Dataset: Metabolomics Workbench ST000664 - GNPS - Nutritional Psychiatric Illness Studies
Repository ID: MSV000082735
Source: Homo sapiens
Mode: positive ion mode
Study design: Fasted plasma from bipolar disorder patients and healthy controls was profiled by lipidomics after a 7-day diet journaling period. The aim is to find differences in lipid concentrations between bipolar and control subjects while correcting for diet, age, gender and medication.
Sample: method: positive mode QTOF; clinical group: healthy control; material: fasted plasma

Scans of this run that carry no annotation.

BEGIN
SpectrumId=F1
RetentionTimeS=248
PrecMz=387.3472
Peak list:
369.336 999
85.064 360
267.274 304
327.079 210
215.036 111
339.331 79
328.093 78
283.009 72
370.117 62
370.288 62
END

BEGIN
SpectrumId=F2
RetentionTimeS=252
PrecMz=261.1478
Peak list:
98.978 999
141.006 652
158.997 502
159.033 334
159.997 268
140.001 188
99.977 106
140.008 63
END

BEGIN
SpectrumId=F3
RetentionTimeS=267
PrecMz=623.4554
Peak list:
623.454 999
59.061 121
606.312 94
545.271 79
606.271 52
565.412 50
605.499 31
605.544 31
343.218 29
195.033 24
END

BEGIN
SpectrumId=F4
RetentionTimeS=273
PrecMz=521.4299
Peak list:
521.431 999
59.063 297
195.038 170
360.318 112
459.297 54
116.965 41
504.332 28
223.063 25
184.070 17
END

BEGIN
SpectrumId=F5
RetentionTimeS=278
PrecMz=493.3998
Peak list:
493.395 999
363.169 635
59.063 568
364.181 351
420.229 330
476.291 201
433.016 143
239.006 142
195.037 62
251.044 36
END

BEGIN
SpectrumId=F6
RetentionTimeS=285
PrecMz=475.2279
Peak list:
419.165 999
475.228 607
418.161 342
417.159 137
147.022 68
335.177 59
363.104 49
363.169 43
419.252 40
279.115 39
END

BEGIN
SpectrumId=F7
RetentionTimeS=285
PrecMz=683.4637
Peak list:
683.463 999
623.316 485
622.311 176
567.252 133
511.189 113
59.063 96
510.183 82
566.262 57
195.036 45
336.187 31
END

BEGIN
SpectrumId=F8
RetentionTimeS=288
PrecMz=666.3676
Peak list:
666.367 999
621.309 987
509.184 110
565.248 84
433.155 27
453.119 25
335.175 23
END

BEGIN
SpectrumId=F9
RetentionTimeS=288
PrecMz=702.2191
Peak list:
644.294 999
643.291 934
702.210 642
355.069 441
371.103 353
429.088 281
445.121 199
341.016 189
281.049 122
667.176 93
END

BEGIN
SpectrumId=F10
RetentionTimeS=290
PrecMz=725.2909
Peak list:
643.290 999
725.296 344
622.295 42
684.220 21
END

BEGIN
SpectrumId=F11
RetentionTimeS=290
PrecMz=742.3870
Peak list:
742.381 999
122.082 601
660.264 228
184.068 53
104.081 24
644.279 21
707.515 21
698.302 21
643.294 20
END

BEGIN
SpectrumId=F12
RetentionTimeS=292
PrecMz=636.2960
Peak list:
619.290 999
619.312 534
621.316 412
337.160 231
265.095 120
395.051 97
321.160 66
281.086 62
552.996 58
575.908 29
END

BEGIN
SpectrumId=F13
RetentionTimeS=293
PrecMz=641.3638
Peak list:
624.318 999
512.193 149
568.256 138
511.189 98
567.252 47
623.317 40
456.131 29
455.127 28
510.187 24
END

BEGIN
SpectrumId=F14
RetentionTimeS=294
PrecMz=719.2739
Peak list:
719.271 999
184.073 117
659.254 32
701.557 16
325.090 10
603.185 7
391.131 7
371.044 6
385.112 6
689.406 6
END

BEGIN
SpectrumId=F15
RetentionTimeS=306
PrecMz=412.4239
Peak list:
59.063 999
412.429 686
293.006 274
232.984 261
218.023 130
352.043 124
395.388 97
217.019 91
251.000 87
311.016 70
END

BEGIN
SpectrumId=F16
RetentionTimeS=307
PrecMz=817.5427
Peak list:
817.550 999
688.394 349
219.176 300
800.519 212
744.454 165
179.107 134
470.230 121
526.289 112
632.333 109
582.353 86
END

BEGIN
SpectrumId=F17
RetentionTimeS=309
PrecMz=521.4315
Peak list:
521.434 999
59.062 298
504.313 162
195.036 123
445.378 85
503.403 72
477.300 35
END

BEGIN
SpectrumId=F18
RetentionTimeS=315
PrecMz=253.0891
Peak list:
195.036 999
116.968 571
59.063 352
253.088 135
134.978 56
152.989 27
88.937 23
END

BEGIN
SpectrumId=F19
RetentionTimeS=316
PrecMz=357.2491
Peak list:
357.249 999
348.245 369
162.946 350
236.240 178
118.921 61
59.062 60
184.073 34
340.354 31
105.027 25
222.026 25
END

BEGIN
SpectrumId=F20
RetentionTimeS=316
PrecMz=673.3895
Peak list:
184.075 999
548.024 460
124.998 110
END

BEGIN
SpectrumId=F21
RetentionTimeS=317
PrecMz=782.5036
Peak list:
697.526 999
782.507 813
638.453 352
184.073 231
514.460 180
723.489 25
492.494 20
END

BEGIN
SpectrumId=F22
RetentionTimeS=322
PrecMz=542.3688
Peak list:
507.335 999
542.371 783
225.004 476
525.349 423
253.037 191
495.300 158
524.349 98
206.992 64
507.439 57
243.022 49
END

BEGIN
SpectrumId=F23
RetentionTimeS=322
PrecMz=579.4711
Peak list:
579.473 999
445.372 322
503.416 257
429.371 252
59.063 244
521.417 145
544.477 137
562.471 117
543.477 68
561.468 64
END

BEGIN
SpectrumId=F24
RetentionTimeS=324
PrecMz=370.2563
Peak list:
370.260 999
361.252 183
162.945 145
262.252 105
184.077 60
353.344 53
222.024 52
180.959 45
353.310 34
118.921 32
END

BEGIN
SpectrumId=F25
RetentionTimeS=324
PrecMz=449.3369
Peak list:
449.343 999
59.063 499
373.060 86
195.029 78
419.231 68
419.262 68
116.972 54
388.974 44
116.976 24
432.367 23
END

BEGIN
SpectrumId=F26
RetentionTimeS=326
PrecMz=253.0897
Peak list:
195.037 999
116.968 631
59.063 428
253.091 102
134.979 54
152.990 25
114.952 23
88.938 22
END

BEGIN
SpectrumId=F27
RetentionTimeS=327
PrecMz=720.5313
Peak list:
720.536 999
621.344 650
500.483 110
518.489 78
691.006 78
184.074 72
579.525 50
680.428 36
415.173 35
662.431 29
END

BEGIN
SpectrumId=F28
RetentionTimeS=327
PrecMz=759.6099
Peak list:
701.560 999
184.073 516
185.076 37
END

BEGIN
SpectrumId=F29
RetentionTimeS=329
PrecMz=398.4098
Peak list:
59.062 999
398.408 283
340.360 109
338.957 57
353.372 33
381.342 26
368.742 26
END

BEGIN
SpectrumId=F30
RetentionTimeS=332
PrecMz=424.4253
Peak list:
59.063 999
424.424 412
239.149 85
149.025 28
407.322 27
133.086 26
230.248 24
364.199 22
END

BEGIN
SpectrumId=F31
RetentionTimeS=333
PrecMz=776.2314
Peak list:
776.232 999
371.102 420
355.069 385
429.087 206
445.121 180
341.017 145
741.194 137
281.051 136
503.105 113
266.999 77
END

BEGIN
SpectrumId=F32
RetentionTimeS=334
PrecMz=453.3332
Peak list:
453.332 999
187.038 268
259.065 175
435.375 86
217.019 40
240.145 19
133.086 17
59.073 16
248.167 15
374.997 14
END

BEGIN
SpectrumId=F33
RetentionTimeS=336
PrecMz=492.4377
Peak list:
363.172 999
429.375 494
307.110 341
475.290 312
492.443 216
419.234 183
475.314 121
251.048 88
149.020 85
447.339 29
END

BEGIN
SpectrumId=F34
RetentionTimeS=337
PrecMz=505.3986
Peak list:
505.401 999
59.062 514
470.405 142
445.370 69
429.383 31
463.371 22
END

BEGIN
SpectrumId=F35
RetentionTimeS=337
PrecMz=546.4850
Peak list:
100.112 999
510.312 137
195.038 28
END

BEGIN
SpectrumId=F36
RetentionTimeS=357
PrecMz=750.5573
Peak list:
750.559 999
184.073 335
703.578 299
86.099 32
609.485 29
704.573 21
565.502 19
565.529 14
END

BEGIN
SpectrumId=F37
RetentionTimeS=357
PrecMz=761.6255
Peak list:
703.572 999
184.074 297
761.621 126
END

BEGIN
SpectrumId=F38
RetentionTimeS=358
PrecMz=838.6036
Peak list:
780.551 999
838.605 140
184.073 123
END

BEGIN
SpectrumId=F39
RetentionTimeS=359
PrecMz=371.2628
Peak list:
371.266 999
362.261 340
195.035 185
162.948 181
264.268 132
222.020 95
116.969 67
240.028 65
353.038 46
136.929 42
END

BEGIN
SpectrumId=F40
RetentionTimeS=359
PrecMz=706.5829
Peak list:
706.583 999
184.073 246
185.077 108
186.077 95
688.571 13
187.081 12
704.309 6
125.000 5
END

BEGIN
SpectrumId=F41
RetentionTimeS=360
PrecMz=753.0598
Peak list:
725.555 999
703.576 797
184.074 456
666.475 416
542.492 346
743.464 171
704.578 113
619.458 97
502.496 85
726.567 57
END

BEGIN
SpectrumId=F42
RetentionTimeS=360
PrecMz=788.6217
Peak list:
788.622 999
184.073 238
603.533 151
647.501 99
730.534 85
780.547 18
786.097 10
770.612 9
361.286 7
END

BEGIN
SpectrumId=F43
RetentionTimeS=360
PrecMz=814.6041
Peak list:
756.553 999
814.603 160
184.074 138
629.542 72
END

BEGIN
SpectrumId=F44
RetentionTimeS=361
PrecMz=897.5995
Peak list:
703.574 999
184.073 203
897.599 184
END

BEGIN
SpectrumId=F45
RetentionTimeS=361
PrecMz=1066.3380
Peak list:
703.570 999
725.558 925
1066.341 610
704.570 566
726.562 449
184.074 213
666.480 108
667.493 87
780.531 62
705.588 59
END

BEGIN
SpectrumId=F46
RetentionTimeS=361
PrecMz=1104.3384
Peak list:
703.574 999
725.555 886
1104.327 671
726.558 215
802.529 153
666.490 147
184.073 137
780.545 99
542.485 61
727.572 52
END

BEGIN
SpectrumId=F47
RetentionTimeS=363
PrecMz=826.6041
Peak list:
768.552 999
826.599 309
184.074 135
627.531 30
END

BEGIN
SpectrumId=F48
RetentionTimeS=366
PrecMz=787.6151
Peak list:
729.588 999
184.073 704
727.558 344
185.076 94
785.047 81
744.458 74
646.479 53
726.553 52
503.336 44
429.376 39
END

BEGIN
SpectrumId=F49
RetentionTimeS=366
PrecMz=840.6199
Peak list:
782.568 999
840.614 233
184.073 125
END

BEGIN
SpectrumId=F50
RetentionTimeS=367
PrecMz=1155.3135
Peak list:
1155.316 999
725.559 369
778.541 91
804.550 79
782.555 75
726.556 63
752.563 61
666.478 49
803.534 49
726.527 45
END

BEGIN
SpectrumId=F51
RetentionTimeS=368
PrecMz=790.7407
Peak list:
369.352 999
404.387 403
184.074 261
731.460 211
607.471 208
649.531 125
782.570 51
605.543 35
783.575 31
780.551 29
END

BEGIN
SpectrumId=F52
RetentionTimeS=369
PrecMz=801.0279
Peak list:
801.033 999
219.175 301
184.074 281
502.325 97
742.555 93
741.493 80
784.523 72
782.544 50
478.332 41
500.308 41
END

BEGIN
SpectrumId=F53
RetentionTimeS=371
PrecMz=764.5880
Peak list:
706.535 999
623.502 907
184.073 348
579.535 254
337.275 45
339.289 43
725.547 20
END

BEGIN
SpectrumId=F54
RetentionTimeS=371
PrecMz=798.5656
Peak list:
798.568 999
740.556 451
184.072 149
739.467 113
780.563 55
615.502 42
615.483 33
185.077 29
657.521 26
219.175 19
END

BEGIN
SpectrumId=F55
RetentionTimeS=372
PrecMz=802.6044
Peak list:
744.552 999
619.469 272
743.457 238
184.073 189
219.174 44
781.548 37
780.543 30
597.481 25
799.957 20
END

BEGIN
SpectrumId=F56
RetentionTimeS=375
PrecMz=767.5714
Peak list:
767.572 999
582.542 183
184.073 182
580.537 76
581.543 68
185.075 22
765.125 10
626.516 9
728.573 7
750.497 7
END

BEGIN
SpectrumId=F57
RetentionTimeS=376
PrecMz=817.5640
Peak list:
806.564 999
184.074 244
645.486 141
769.477 134
807.571 119
808.572 106
809.580 98
810.582 54
759.569 52
623.498 22
END

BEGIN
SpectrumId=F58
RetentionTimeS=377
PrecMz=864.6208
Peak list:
806.564 999
864.618 115
184.074 104
END

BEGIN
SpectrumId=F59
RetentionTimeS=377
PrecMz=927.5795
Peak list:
733.554 999
927.585 335
806.563 306
732.547 179
184.073 131
829.540 23
END

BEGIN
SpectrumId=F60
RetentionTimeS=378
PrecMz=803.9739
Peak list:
783.571 999
782.567 830
184.074 565
784.576 261
185.077 51
745.484 42
621.493 26
745.545 23
END
